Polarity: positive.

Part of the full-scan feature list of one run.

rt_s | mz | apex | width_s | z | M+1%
914 | 424.361 | 8.5e1 | 12 | - | -
914 | 493.442 | 8.1e1 | 26 | - | -
914 | 592.569 | 7.8e1 | 12 | - | -
914 | 547.490 | 6.9e1 | 17 | - | -
914 | 256.912 | 4.4e1 | 17 | - | -
914 | 428.406 | 3.9e1 | 6 | - | -
914 | 381.200 | 3.5e1 | 7 | - | -
914 | 663.628 | 3.3e1 | 6 | - | -
914 | 244.884 | 3.1e1 | 14 | - | -
915 | 113.015 | 1.2e2 | 41 | - | -
915 | 475.401 | 1.1e2 | 15 | - | -
915 | 419.334 | 7.6e1 | 26 | - | -
915 | 145.953 | 7.5e1 | 10 | - | -
915 | 576.532 | 7.5e1 | 21 | - | -
915 | 464.406 | 6.7e1 | 18 | - | -
915 | 615.482 | 5.6e1 | 5 | - | -
915 | 632.602 | 5.3e1 | 5 | - | -
915 | 514.419 | 5.1e1 | 5 | - | -
915 | 644.599 | 4.7e1 | 3 | - | -
915 | 114.015 | 4.2e1 | 47 | - | -
915 | 174.961 | 3.9e1 | 12 | - | -
915 | 674.646 | 3.9e1 | 5 | - | -
915 | 500.404 | 3.2e1 | 4 | - | -
915 | 581.463 | 3.1e1 | 5 | - | -
915 | 509.470 | 7.7e1 | 9 | - | -
915 | 477.406 | 7.5e1 | 13 | - | -
915 | 484.478 | 6.7e1 | 15 | - | -
915 | 526.525 | 4.7e1 | 8 | - | -
915 | 486.375 | 3.6e1 | 5 | - | -
915 | 431.332 | 3.5e1 | 8 | - | -
915 | 339.270 | 3.1e1 | 8 | - | -
915 | 153.953 | 3.1e1 | 9 | - | -
916 | 223.986 | 9.2e1 | 48 | - | -
916 | 584.476 | 8.5e1 | 5 | - | -
916 | 423.350 | 7.1e1 | 5 | - | -
916 | 578.551 | 6.9e1 | 6 | - | -
916 | 453.401 | 6.6e1 | 5 | - | -
916 | 672.518 | 6.0e1 | 4 | - | -
916 | 554.556 | 5.9e1 | 3 | - | -
916 | 442.433 | 4.9e1 | 4 | - | -
916 | 117.960 | 4.1e1 | 26 | - | -
916 | 273.160 | 3.9e1 | 5 | - | -
916 | 282.214 | 3.7e1 | 5 | - | -
916 | 508.481 | 1.3e2 | 5 | - | -
916 | 466.410 | 1.2e2 | 2 | - | -
916 | 452.404 | 8.8e1 | 10 | - | -
916 | 530.450 | 7.5e1 | 3 | - | -
916 | 459.348 | 6.7e1 | 9 | - | -
916 | 583.475 | 4.2e1 | 5 | - | -
916 | 664.667 | 3.9e1 | 3 | - | -
916 | 352.295 | 3.4e1 | 3 | - | -
916 | 663.446 | 3.4e1 | 7 | - | -
916 | 774.582 | 3.0e1 | 2 | - | -
916 | 607.589 | 2.9e1 | 4 | - | -
917 | 410.350 | 9.5e1 | 7 | - | -
917 | 538.523 | 9.5e1 | 5 | - | -
917 | 546.493 | 8.5e1 | 3 | - | -
917 | 476.408 | 7.2e1 | 9 | - | -
917 | 503.429 | 7.0e1 | 4 | - | -
917 | 499.393 | 6.6e1 | 7 | - | -
917 | 604.569 | 6.1e1 | 4 | - | -
917 | 686.526 | 4.4e1 | 12 | - | -
917 | 575.521 | 3.8e1 | 4 | - | -
917 | 510.395 | 3.7e1 | 4 | - | -
917 | 556.449 | 1.0e2 | 10 | - | -
917 | 505.443 | 8.1e1 | 11 | - | -
917 | 580.558 | 7.4e1 | 3 | - | -
917 | 487.378 | 6.4e1 | 7 | - | -
917 | 501.406 | 5.6e1 | 8 | - | -
917 | 456.445 | 5.2e1 | 5 | - | -
917 | 462.384 | 5.1e1 | 7 | - | -
917 | 439.389 | 4.7e1 | 6 | - | -
917 | 790.576 | 4.3e1 | 6 | - | -
918 | 507.462 | 9.3e1 | 7 | - | -
918 | 380.330 | 5.3e1 | 4 | - | -
918 | 612.512 | 4.9e1 | 6 | - | -
918 | 567.452 | 4.1e1 | 4 | - | -
918 | 394.344 | 3.8e1 | 8 | - | -
918 | 393.315 | 3.3e1 | 8 | - | -
918 | 492.448 | 1.1e2 | 8 | - | -
918 | 613.530 | 4.3e1 | 7 | - | -
918 | 338.337 | 4.2e1 | 9 | - | -
918 | 672.632 | 3.6e1 | 4 | - | -
918 | 415.290 | 3.6e1 | 5 | - | -
919 | 579.544 | 5.1e1 | 8 | - | -
919 | 442.419 | 3.7e1 | 6 | - | -
919 | 498.392 | 8.8e1 | 9 | - | -
919 | 571.466 | 8.5e1 | 7 | - | -
919 | 521.470 | 8.5e1 | 20 | - | -
919 | 531.455 | 8.2e1 | 6 | - | -
919 | 401.281 | 7.7e1 | 17 | 1 | 30
919 | 490.424 | 7.4e1 | 15 | - | -
919 | 145.958 | 6.9e1 | 11 | - | -
919 | 527.432 | 6.7e1 | 5 | - | -
919 | 551.521 | 6.0e1 | 5 | - | -
919 | 672.514 | 5.9e1 | 3 | - | -
919 | 282.277 | 5.5e1 | 11 | - | -
919 | 426.388 | 4.3e1 | 4 | - | -
919 | 591.564 | 4.0e1 | 7 | - | -
919 | 486.389 | 3.9e1 | 7 | - | -
919 | 500.398 | 3.4e1 | 8 | - | -
920 | 614.487 | 1.3e2 | 8 | - | -
920 | 546.487 | 9.9e1 | 5 | - | -
920 | 140.994 | 1.3e2 | 56 | - | -
920 | 480.444 | 1.2e2 | 42 | - | -
920 | 186.978 | 1.1e2 | 14 | - | -
920 | 495.458 | 8.8e1 | 22 | - | -
920 | 618.579 | 7.2e1 | 8 | - | -
920 | 451.388 | 6.3e1 | 4 | - | -
920 | 554.165 | 4.1e1 | 3 | - | -
920 | 156.990 | 3.9e1 | 26 | - | -
921 | 492.442 | 1.1e2 | 22 | - | -
921 | 505.437 | 8.1e1 | 12 | - | -
921 | 503.411 | 7.7e1 | 3 | - | -
921 | 379.297 | 6.4e1 | 9 | - | -
921 | 425.364 | 6.1e1 | 6 | - | -
921 | 454.429 | 6.0e1 | 4 | - | -
921 | 502.427 | 6.0e1 | 19 | - | -
921 | 525.511 | 5.9e1 | 16 | - | -
921 | 577.539 | 5.0e1 | 10 | - | -
921 | 351.263 | 4.5e1 | 4 | - | -
921 | 568.182 | 3.4e1 | 7 | - | -
921 | 751.526 | 3.2e1 | 3 | - | -
921 | 434.366 | 3.2e1 | 4 | - | -
921 | 182.961 | 1.2e2 | 33 | - | -
921 | 447.358 | 6.4e1 | 6 | - | -
921 | 646.611 | 6.2e1 | 18 | - | -
921 | 101.507 | 6.1e1 | 37 | - | -
921 | 407.326 | 4.5e1 | 8 | - | -
921 | 623.614 | 4.4e1 | 7 | - | -
921 | 256.263 | 3.2e1 | 5 | - | -
922 | 588.536 | 8.9e1 | 18 | - | -
922 | 371.095 | 8.6e1 | 7 | - | -
922 | 433.343 | 6.0e1 | 22 | - | -
922 | 469.438 | 5.7e1 | 3 | - | -
922 | 462.394 | 5.1e1 | 7 | - | -
922 | 372.096 | 5.0e1 | 4 | - | -
922 | 674.632 | 4.8e1 | 3 | - | -
922 | 591.554 | 4.5e1 | 5 | - | -
922 | 686.638 | 4.1e1 | 9 | - | -
922 | 327.254 | 3.2e1 | 3 | - | -
922 | 605.583 | 3.0e1 | 5 | - | -
922 | 112.088 | 3.0e1 | 4 | - | -
922 | 526.425 | 1.2e2 | 38 | - | -
922 | 371.099 | 9.4e1 | 5 | - | -
922 | 578.546 | 9.0e1 | 9 | - | -
922 | 530.450 | 8.6e1 | 3 | - | -
922 | 517.429 | 8.5e1 | 4 | - | -
922 | 478.425 | 7.8e1 | 13 | - | -
922 | 511.491 | 7.3e1 | 4 | - | -
922 | 541.444 | 6.8e1 | 9 | - | -
922 | 463.390 | 6.7e1 | 7 | - | -
922 | 586.524 | 5.6e1 | 2 | - | -
922 | 663.458 | 4.1e1 | 6 | - | -
923 | 570.461 | 1.3e2 | 14 | - | -
923 | 470.462 | 7.7e1 | 18 | - | -
923 | 467.419 | 7.4e1 | 4 | - | -
923 | 555.450 | 6.1e1 | 11 | - | -
923 | 678.241 | 3.4e1 | 6 | - | -
923 | 519.457 | 8.1e1 | 14 | - | -
923 | 543.450 | 7.8e1 | 10 | - | -
923 | 632.589 | 7.7e1 | 9 | - | -
923 | 567.556 | 4.7e1 | 2 | - | -
923 | 633.608 | 3.6e1 | 4 | - | -
923 | 420.349 | 3.3e1 | 4 | - | -
924 | 509.468 | 1.1e2 | 9 | - | -
924 | 593.279 | 5.9e1 | 5 | - | -
924 | 664.658 | 5.6e1 | 9 | - | -
924 | 286.902 | 4.8e1 | 13 | - | -
924 | 415.296 | 3.9e1 | 6 | - | -
924 | 513.502 | 3.6e1 | 6 | - | -
924 | 688.512 | 3.5e1 | 6 | - | -
924 | 524.510 | 1.2e2 | 9 | - | -
924 | 584.483 | 1.0e2 | 5 | - | -
924 | 424.361 | 9.4e1 | 6 | - | -
924 | 533.467 | 8.6e1 | 7 | - | -
924 | 146.981 | 6.2e1 | 17 | - | -
924 | 624.631 | 5.7e1 | 4 | - | -
924 | 165.990 | 5.7e1 | 18 | - | -
924 | 149.950 | 4.9e1 | 15 | - | -
924 | 527.527 | 2.9e1 | 4 | - | -
925 | 480.440 | 1.1e2 | 7 | - | -
925 | 493.446 | 9.1e1 | 5 | - | -
925 | 590.551 | 7.6e1 | 6 | - | -
925 | 638.639 | 4.6e1 | 8 | - | -
925 | 431.320 | 4.2e1 | 5 | - | -
925 | 553.436 | 4.2e1 | 7 | - | -
925 | 500.506 | 3.3e1 | 12 | - | -
925 | 302.894 | 3.2e1 | 7 | - | -
925 | 552.529 | 1.1e2 | 12 | - | -
925 | 549.509 | 9.2e1 | 3 | - | -
925 | 530.457 | 8.7e1 | 7 | - | -
925 | 537.503 | 8.4e1 | 4 | - | -
925 | 606.572 | 7.1e1 | 3 | - | -
925 | 539.422 | 5.0e1 | 3 | - | -
925 | 371.268 | 4.5e1 | 4 | - | -
925 | 156.988 | 4.2e1 | 18 | - | -
926 | 440.355 | 1.3e2 | 5 | - | -
926 | 658.508 | 1.1e2 | 10 | - | -
926 | 477.402 | 8.3e1 | 4 | - | -
926 | 467.426 | 7.8e1 | 2 | - | -
926 | 380.324 | 6.7e1 | 11 | - | -
926 | 449.372 | 6.0e1 | 10 | - | -
926 | 437.368 | 5.9e1 | 19 | - | -
926 | 409.348 | 5.6e1 | 12 | - | -
926 | 363.271 | 5.2e1 | 5 | - | -
926 | 678.676 | 3.1e1 | 9 | - | -
926 | 475.396 | 1.1e2 | 10 | - | -
926 | 465.401 | 9.4e1 | 24 | - | -
926 | 451.384 | 7.5e1 | 4 | - | -
926 | 568.561 | 6.8e1 | 8 | - | -
926 | 450.391 | 6.2e1 | 17 | - | -
926 | 499.399 | 6.1e1 | 7 | - | -
926 | 433.347 | 5.3e1 | 4 | - | -
926 | 626.545 | 4.4e1 | 4 | - | -
926 | 637.626 | 4.0e1 | 4 | - | -
926 | 446.346 | 3.7e1 | 3 | - | -
926 | 676.673 | 3.7e1 | 5 | - | -
926 | 645.599 | 3.4e1 | 4 | - | -
926 | 244.886 | 3.0e1 | 6 | - | -
927 | 546.485 | 1.2e2 | 4 | - | -
927 | 493.440 | 9.3e1 | 14 | - | -
927 | 443.333 | 8.0e1 | 6 | - | -
927 | 497.475 | 7.7e1 | 4 | - | -
927 | 408.355 | 6.0e1 | 13 | - | -
927 | 541.432 | 5.8e1 | 6 | - | -
927 | 597.480 | 5.3e1 | 5 | - | -
927 | 427.374 | 4.7e1 | 8 | - | -
927 | 377.307 | 4.6e1 | 5 | - | -
927 | 513.514 | 3.5e1 | 4 | - | -
927 | 367.314 | 3.1e1 | 4 | - | -
927 | 270.273 | 3.1e1 | 7 | - | -
927 | 572.457 | 1.3e2 | 2 | - | -
927 | 538.525 | 1.1e2 | 7 | 1 | 47
927 | 284.907 | 1.1e2 | 21 | - | -
927 | 495.458 | 8.3e1 | 6 | - | -
927 | 537.511 | 7.5e1 | 6 | - | -
927 | 245.879 | 6.4e1 | 19 | - | -
927 | 115.965 | 6.2e1 | 22 | - | -
927 | 391.277 | 5.0e1 | 4 | - | -
927 | 704.690 | 4.0e1 | 5 | - | -
927 | 645.505 | 3.9e1 | 5 | - | -
927 | 717.568 | 3.6e1 | 6 | - | -
928 | 479.425 | 9.9e1 | 16 | - | -
928 | 542.437 | 9.7e1 | 6 | - | -
928 | 516.439 | 7.3e1 | 16 | - | -
928 | 456.444 | 5.4e1 | 11 | - | -
928 | 474.392 | 5.3e1 | 7 | - | -
928 | 441.402 | 4.9e1 | 5 | - | -
928 | 790.590 | 4.6e1 | 6 | - | -
928 | 663.463 | 4.0e1 | 6 | - | -
928 | 686.655 | 3.9e1 | 3 | - | -
928 | 172.986 | 3.0e1 | 16 | - | -
928 | 574.519 | 1.1e2 | 16 | - | -
928 | 584.487 | 9.2e1 | 2 | - | -
928 | 554.554 | 7.1e1 | 8 | 1 | 52
928 | 459.340 | 6.8e1 | 4 | - | -
928 | 650.640 | 5.5e1 | 8 | - | -
928 | 660.638 | 5.2e1 | 4 | - | -
928 | 158.973 | 3.8e1 | 4 | - | -
929 | 512.511 | 9.2e1 | 17 | - | -
929 | 609.597 | 4.8e1 | 6 | - | -
929 | 383.223 | 3.4e1 | 4 | - | -
929 | 526.419 | 1.1e2 | 4 | - | -
929 | 480.435 | 1.1e2 | 6 | - | -
929 | 580.567 | 9.7e1 | 8 | - | -
929 | 568.579 | 6.2e1 | 5 | - | -
929 | 462.391 | 6.2e1 | 5 | - | -
929 | 616.577 | 4.9e1 | 8 | - | -
929 | 533.359 | 4.6e1 | 3 | - | -
929 | 313.232 | 3.8e1 | 9 | - | -
929 | 541.547 | 3.4e1 | 7 | - | -
929 | 322.288 | 3.2e1 | 12 | - | -
930 | 273.166 | 5.5e1 | 8 | - | -
930 | 660.499 | 4.7e1 | 8 | - | -
930 | 790.601 | 4.3e1 | 8 | - | -
930 | 528.536 | 3.9e1 | 10 | - | -
930 | 564.538 | 1.1e2 | 10 | - | -
930 | 535.487 | 1.1e2 | 12 | - | -
930 | 620.593 | 9.7e1 | 4 | - | -
930 | 573.473 | 9.4e1 | 6 | - | -
930 | 622.605 | 9.2e1 | 4 | - | -
930 | 479.417 | 9.1e1 | 7 | - | -
930 | 451.383 | 8.3e1 | 5 | - | -
930 | 425.365 | 7.9e1 | 7 | - | -
930 | 616.461 | 7.2e1 | 13 | - | -
930 | 662.637 | 6.4e1 | 4 | - | -
930 | 644.480 | 5.0e1 | 14 | - | -
930 | 674.478 | 3.0e1 | 10 | - | -
931 | 186.979 | 1.1e2 | 25 | - | -
931 | 453.399 | 8.4e1 | 8 | - | -
931 | 499.391 | 6.9e1 | 5 | - | -
931 | 630.595 | 5.2e1 | 3 | - | -
931 | 394.338 | 4.3e1 | 9 | - | -
931 | 444.334 | 4.3e1 | 7 | - | -
931 | 645.611 | 3.2e1 | 4 | - | -
931 | 556.445 | 1.1e2 | 9 | - | -
931 | 466.412 | 9.7e1 | 5 | - | -
931 | 530.448 | 8.1e1 | 8 | - | -
931 | 435.353 | 8.0e1 | 7 | - | -
931 | 545.470 | 7.9e1 | 8 | - | -
931 | 467.349 | 4.3e1 | 4 | - | -
931 | 744.579 | 3.9e1 | 6 | - | -
931 | 661.639 | 3.7e1 | 5 | - | -
931 | 665.667 | 3.4e1 | 5 | - | -
931 | 682.614 | 3.4e1 | 4 | - | -
932 | 560.505 | 1.2e2 | 23 | - | -
932 | 505.440 | 9.9e1 | 13 | - | -
932 | 271.271 | 8.8e1 | 8 | - | -
932 | 527.429 | 8.5e1 | 10 | - | -
932 | 461.374 | 7.7e1 | 13 | - | -
932 | 422.361 | 7.2e1 | 36 | - | -
932 | 436.373 | 7.0e1 | 8 | - | -
932 | 659.523 | 5.5e1 | 5 | - | -
932 | 581.565 | 5.2e1 | 8 | - | -
932 | 415.300 | 4.2e1 | 5 | - | -
932 | 460.376 | 3.6e1 | 5 | - | -
933 | 521.468 | 1.1e2 | 18 | - | -
933 | 558.489 | 9.0e1 | 26 | - | -
933 | 476.405 | 8.4e1 | 11 | - | -
933 | 527.421 | 7.9e1 | 13 | - | -
933 | 421.339 | 6.7e1 | 4 | - | -
933 | 453.780 | 6.2e1 | 31 | - | -
933 | 514.412 | 6.1e1 | 5 | - | -
933 | 567.564 | 5.5e1 | 7 | - | -
933 | 397.336 | 5.3e1 | 6 | - | -
933 | 676.654 | 4.6e1 | 10 | - | -
933 | 368.303 | 3.7e1 | 11 | - | -
933 | 599.501 | 7.7e1 | 7 | - | -
933 | 447.353 | 7.0e1 | 5 | - | -
933 | 565.542 | 6.9e1 | 5 | - | -
933 | 494.804 | 4.8e1 | 6 | - | -
933 | 393.311 | 4.2e1 | 11 | - | -
934 | 518.458 | 1.2e2 | 43 | - | -
934 | 465.403 | 1.0e2 | 9 | - | -
934 | 557.462 | 8.2e1 | 3 | - | -
934 | 539.522 | 6.6e1 | 8 | - | -
934 | 469.437 | 6.3e1 | 8 | - | -
934 | 674.640 | 6.0e1 | 9 | - | -
934 | 650.650 | 5.9e1 | 6 | - | -
934 | 642.585 | 4.7e1 | 5 | - | -
934 | 678.684 | 4.1e1 | 4 | - | -
934 | 565.445 | 3.6e1 | 5 | - | -
934 | 302.892 | 3.0e1 | 4 | - | -
934 | 450.385 | 6.3e1 | 5 | - | -
934 | 286.906 | 4.5e1 | 10 | - | -
934 | 704.699 | 3.5e1 | 5 | - | -
934 | 217.105 | 3.4e1 | 5 | - | -
935 | 578.547 | 1.1e2 | 5 | 1 | 52
935 | 452.396 | 1.1e2 | 19 | - | -
935 | 475.392 | 1.1e2 | 6 | - | -
935 | 519.452 | 1.0e2 | 9 | - | -
935 | 608.597 | 1.0e2 | 9 | - | -
935 | 544.469 | 9.2e1 | 15 | - | -
935 | 582.582 | 7.2e1 | 4 | - | -
935 | 663.456 | 5.5e1 | 7 | - | -
935 | 353.287 | 4.4e1 | 8 | - | -
935 | 647.609 | 3.8e1 | 7 | - | -
935 | 112.087 | 3.1e1 | 5 | - | -
935 | 498.389 | 1.1e2 | 11 | - | -
935 | 533.473 | 9.8e1 | 8 | - | -
935 | 436.365 | 7.3e1 | 4 | - | -
935 | 553.545 | 6.8e1 | 8 | - | -
935 | 662.642 | 5.9e1 | 3 | - | -
935 | 462.383 | 5.9e1 | 2 | - | -
935 | 351.263 | 4.3e1 | 5 | - | -
935 | 690.663 | 4.2e1 | 5 | - | -
935 | 365.283 | 3.9e1 | 3 | - | -
935 | 674.482 | 3.7e1 | 4 | - | -
935 | 256.912 | 3.2e1 | 5 | - | -
936 | 531.435 | 1.3e2 | 3 | - | -
936 | 549.499 | 1.0e2 | 20 | - | -
936 | 590.546 | 9.2e1 | 6 | - | -
936 | 453.406 | 7.7e1 | 4 | - | -
936 | 540.435 | 7.6e1 | 16 | - | -
936 | 561.511 | 7.6e1 | 3 | - | -
936 | 692.672 | 4.2e1 | 5 | - | -
936 | 485.485 | 3.0e1 | 3 | - | -
936 | 516.431 | 7.8e1 | 3 | - | -
936 | 636.631 | 7.6e1 | 12 | - | -
936 | 670.558 | 7.4e1 | 6 | - | -
936 | 313.236 | 5.1e1 | 5 | - | -
936 | 744.554 | 4.8e1 | 5 | - | -
936 | 747.551 | 4.6e1 | 6 | - | -
936 | 567.455 | 4.0e1 | 4 | - | -
936 | 551.416 | 3.5e1 | 5 | - | -
936 | 583.595 | 3.5e1 | 5 | - | -
936 | 610.168 | 3.1e1 | 6 | - | -
937 | 563.521 | 9.0e1 | 16 | - | -
937 | 501.397 | 8.2e1 | 18 | - | -
937 | 357.254 | 8.1e1 | 22 | - | -
937 | 473.361 | 8.1e1 | 14 | - | -
937 | 618.584 | 8.0e1 | 4 | - | -
937 | 634.620 | 7.7e1 | 14 | - | -
937 | 470.459 | 7.6e1 | 10 | - | -
937 | 425.359 | 7.1e1 | 4 | - | -
937 | 439.384 | 7.1e1 | 10 | - | -
937 | 657.549 | 4.9e1 | 5 | - | -
937 | 700.534 | 4.9e1 | 3 | - | -
937 | 575.415 | 4.9e1 | 6 | - | -
